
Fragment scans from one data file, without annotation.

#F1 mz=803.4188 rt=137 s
803.4188 1000
